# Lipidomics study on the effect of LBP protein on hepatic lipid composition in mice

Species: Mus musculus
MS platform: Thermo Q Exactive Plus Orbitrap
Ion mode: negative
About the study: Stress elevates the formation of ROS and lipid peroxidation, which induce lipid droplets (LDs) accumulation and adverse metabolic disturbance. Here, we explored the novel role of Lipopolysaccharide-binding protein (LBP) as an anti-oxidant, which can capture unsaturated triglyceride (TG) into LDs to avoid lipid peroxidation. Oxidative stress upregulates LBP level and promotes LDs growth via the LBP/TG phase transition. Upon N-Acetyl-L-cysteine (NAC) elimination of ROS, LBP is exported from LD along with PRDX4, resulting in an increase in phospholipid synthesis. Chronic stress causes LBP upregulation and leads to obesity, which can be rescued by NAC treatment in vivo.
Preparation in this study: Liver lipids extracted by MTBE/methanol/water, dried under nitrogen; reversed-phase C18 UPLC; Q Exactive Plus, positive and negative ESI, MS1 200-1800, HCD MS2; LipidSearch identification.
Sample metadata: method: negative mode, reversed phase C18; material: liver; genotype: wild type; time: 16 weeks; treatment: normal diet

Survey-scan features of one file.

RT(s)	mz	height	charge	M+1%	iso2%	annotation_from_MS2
625	770.5625	3.3e5	1	55	-
625	207.8974	3.2e5	-	-	-
625	882.5487	3.0e5	1	42	-
625	207.6529	2.9e5	-	-	-
625	914.5470	2.6e5	1	86	-
625	944.5665	2.6e5	1	49	39
625	847.5753	2.6e5	1	59	-
627	301.5420	2.6e5	-	-	-
628	1102.5352	3.4e5	1	54	22
629	716.5195	6.3e6	1	43	11
629	784.5063	1.2e6	1	41	-
629	852.4927	4.6e5	-	-	-
632	834.5222	1.0e7	1	48	13
632	902.5091	2.6e6	1	56	17
632	1534.0758	1.3e6	1	91	47
632	896.4925	8.4e5	1	57	20
632	824.4936	6.3e5	1	54	45
632	912.4648	5.2e5	1	51	28
634	766.5346	8.3e7	1	48	13
634	792.5501	1.9e6	1	51	13
634	1556.0573	6.9e5	1	86	44
634	964.4793	4.6e5	1	57	18
634	851.5099	4.4e5	-	-	-
634	864.5023	3.3e5	1	44	-
634	850.4954	3.3e5	-	-	-
634	980.4532	2.9e5	1	72	-
635	316.7368	1.3e6	-	-	-
635	970.4964	9.0e5	1	54	19
635	318.7349	7.5e5	-	-	-
635	1038.4819	3.1e5	-	-	-
635	860.5375	3.1e5	1	42	-
639	1480.8805	1.9e6	1	78	38
639	880.6025	1.0e6	1	57	18
639	1548.8673	3.3e5	1	74	35
642	856.6023	6.0e6	1	54	15	PC 38:3, C46H86NO8P [M+HCOO]-
642	924.5898	1.1e6	1	59	15	C48H88NNaO12P-
642	992.5775	4.1e5	1	58	18
643	1522.8515	5.5e5	1	85	42
645	742.5350	1.8e7	1	46	12
645	1454.8647	4.2e6	1	84	38
645	774.5400	1.4e6	1	49	-	C45H77NO7P-
645	818.5876	9.1e5	1	48	14
645	769.5532	3.2e5	1	29	-
646	810.5224	3.4e6	1	47	13
646	878.5092	1.2e6	1	51	15
646	750.5399	6.7e5	1	57	-
646	946.4965	5.2e5	1	49	-
646	800.4939	3.1e5	1	52	36
646	872.4926	2.6e5	1	58	-
647	764.5769	4.6e5	1	46	12
647	868.6025	4.5e5	1	55	15	PC 39:4, C47H86NO8P [M+HCOO]-
647	584.5230	2.8e5	1	36	-
647	666.4291	2.7e5	1	52	-
649	844.6028	3.3e5	1	60	17	PC 37:2, C45H86NO8P [M+HCOO]-
650	790.5925	5.4e5	1	44	13
656	780.5510	6.1e5	1	49	-
657	378.9159	5.6e5	-	-	-
657	242.9417	4.2e5	-	-	-
657	310.9289	3.7e5	-	-	-
657	520.9068	3.5e5	-	-	-
657	776.5561	2.7e5	1	49	23
660	792.5512	1.2e6	1	53	16
660	844.6030	1.0e6	1	46	13	PC 37:2, C45H86NO8P [M+HCOO]-
660	860.5381	3.0e5	1	50	18
661	882.6186	4.7e5	1	51	14
661	906.6184	3.0e5	1	57	17	PC 42:6, C50H88NO8P [M+HCOO]-
663	768.5509	2.7e6	1	46	12
663	836.5380	6.2e5	1	54	14
663	904.5252	2.8e5	1	54	-
664	856.6030	3.4e5	1	54	15	PC 38:3, C46H86NO8P [M+HCOO]-
665	715.4607	4.1e5	1	38	-
667	750.5404	1.6e6	1	47	14	C43H78NO7P [M-H]-
667	818.5277	4.3e5	1	55	11
667	700.5249	3.6e5	1	35	-	C39H76NO7P [M-H]-
668	780.5510	9.6e5	1	48	14
668	452.9199	5.1e5	-	-	-
668	776.5558	2.5e5	-	-	-	C45H80NO7P [M-H]-
668	848.5387	2.5e5	1	56	21
671	276.7973	2.9e5	-	-	-
674	806.5878	1.4e6	1	54	13
674	874.5747	3.2e5	1	47	-
675	897.6272	2.8e5	1	52	-
676	1468.8809	9.7e5	1	80	37
676	829.6400	9.6e5	1	55	16	C46H90N2O8P-
678	1185.7285	3.8e5	1	76	32
679	832.6029	1.7e7	1	48	14
679	900.5898	3.5e6	1	50	16
679	968.5775	1.5e6	1	53	16
679	803.6243	1.1e6	1	50	14	SM 38:1;O2, C43H87N2O6P [M+HCOO]-
679	1036.5645	6.0e5	1	53	20
679	822.5745	4.9e5	1	53	37
679	871.6119	3.3e5	1	44	-
679	890.5612	3.1e5	1	57	41
679	1104.5510	2.7e5	1	58	-
680	726.5402	3.5e5	1	59	-	C41H78NO7P [M-H]-
680	818.5666	3.4e5	1	58	-	PE 42:6, C47H82NO8P [M-H]-
680	756.5505	2.7e5	1	54	-
682	794.5660	8.1e5	1	50	-	PE 40:4, C45H82NO8P [M-H]-
682	882.6181	7.1e5	1	47	18	PC 40:4, C48H88NO8P [M+HCOO]-
683	855.6551	1.2e6	1	53	15	SM 42:3;O2, C47H91N2O6P [M+HCOO]-
684	923.6425	2.6e5	1	53	-
684	768.5506	2.6e5	1	58	-	PE 38:3, C43H80NO8P [M-H]-
687	829.6401	5.7e5	1	49	-	SM 40:2;O2, C45H89N2O6P [M+HCOO]-
691	728.5562	2.7e5	1	36	-	C41H80NO7P [M-H]-
694	858.6186	1.4e6	1	49	15	PC 38:2, C46H88NO8P [M+HCOO]-
694	926.6061	3.1e5	1	58	17
695	692.4448	3.2e5	1	48	-
698	394.8879	7.7e5	-	-	-
698	326.9011	3.4e5	-	-	-
700	744.5512	3.7e6	1	49	10
700	812.5384	8.4e5	1	49	12
700	880.5254	4.1e5	1	49	13
701	794.5666	1.1e6	1	47	13
701	862.5532	2.8e5	1	52	15
706	1482.8967	2.0e6	1	92	40
706	1550.8835	3.5e5	1	102	51
709	843.6556	5.9e5	1	52	-	SM 41:2;O2, C46H91N2O6P [M+HCOO]-
714	817.6402	5.2e5	1	52	16	SM 39:1;O2, C44H89N2O6P [M+HCOO]-
714	770.5666	3.3e5	1	50	16
715	778.5717	2.6e5	1	54	-	C45H81NO7P-
716	211.8809	2.5e5	-	-	-
718	446.9030	3.8e5	-	-	-
720	691.4607	2.6e5	1	37	-
729	514.8898	3.5e5	-	-	-
734	276.7973	4.9e5	-	-	-
743	857.6704	1.1e7	1	53	15	C48H94N2O8P-
743	925.6579	2.6e6	1	55	16	C49H95N2NaO10P-
743	993.6453	1.1e6	1	58	18
743	1061.6317	5.8e5	1	51	15
743	847.6418	3.7e5	1	52	42
743	1129.6184	2.7e5	1	60	21
743	915.6272	2.5e5	1	68	41
744	293.1738	3.0e5	1	22	-	C17H25O4-
745	1248.3030	3.0e5	1	97	74
745	730.5710	2.7e5	1	49	-	C41H82NO7P [M-H]-
747	831.6553	1.2e7	1	50	15
748	899.6422	2.7e6	1	57	15
748	967.6299	1.2e6	1	55	17
748	1035.6166	5.8e5	1	55	15
748	821.6268	3.8e5	1	61	44
748	1103.6030	2.8e5	1	69	22
748	889.6130	2.8e5	1	53	49
762	746.4914	6.2e5	1	44	8
762	664.5849	2.8e5	1	45	-	C41H78NO5-
764	720.4760	6.4e5	1	40	-
764	638.5699	2.9e5	1	46	-
766	854.6679	4.0e5	1	50	18	C49H92NO10-
769	772.5072	1.1e6	1	46	12
769	690.6007	5.2e5	1	49	-
769	680.5717	3.3e5	1	45	40
770	910.5594	2.7e5	1	47	-
771	828.6530	6.4e5	1	52	15
771	818.6241	3.0e5	1	37	38
773	746.4915	6.6e5	1	46	-
773	664.5854	3.3e5	1	42	10
780	845.6709	2.6e6	1	53	16	SM 41:1;O2, C46H93N2O6P [M+HCOO]-
780	981.6453	3.9e5	1	54	20
781	913.6582	7.5e5	1	54	14
795	760.5071	4.2e5	1	50	-
799	734.4915	4.6e5	1	36	-
811	859.6862	7.0e6	1	55	18
811	927.6739	1.6e6	1	58	19
811	995.6609	8.1e5	1	50	16
811	1063.6481	4.1e5	1	51	19
825	774.5226	5.8e6	1	47	11
825	692.6160	3.9e6	1	50	11
825	682.5873	2.1e6	1	48	38
825	709.6062	8.7e5	1	47	10
826	452.9199	7.3e5	-	-	-
826	462.8752	2.9e5	-	-	-
828	316.9456	9.4e5	1	8	-
828	384.9328	7.5e5	-	-	-
830	748.5068	5.3e6	1	47	11
830	666.6006	3.6e6	1	46	11	C41H80NO5-
830	656.5719	2.1e6	1	44	35
833	856.6835	4.2e5	1	49	16	C49H94NO10-
848	776.5385	3.0e5	1	51	-
850	442.8912	3.0e5	-	-	-
850	762.5227	3.0e5	-	-	-
851	588.8946	3.8e5	-	-	-
852	750.5226	4.5e5	1	37	11
860	762.5223	2.5e6	1	43	11
860	680.6158	1.3e6	1	44	13	C42H82NO5-
860	670.5871	7.7e5	1	45	30
860	697.6062	2.8e5	1	42	-
873	248.9587	8.2e5	-	-	-
874	520.9068	5.4e5	-	-	-
888	776.5382	5.7e6	1	46	12
888	694.6316	3.5e6	1	49	13	C43H84NO5-
888	684.6029	1.9e6	1	50	38
888	711.6218	6.3e5	1	54	-
906	778.5539	3.2e5	1	44	-
919	1421.9405	3.2e5	1	100	43
923	1447.9560	2.5e6	1	88	39
923	1469.9373	7.0e5	1	96	44
923	444.6399	2.7e5	-	-	-
944	1449.9714	1.0e6	1	83	40
944	1471.9528	3.2e5	1	75	49
961	1451.9874	3.2e5	1	79	35
965	306.9170	3.4e5	-	-	-
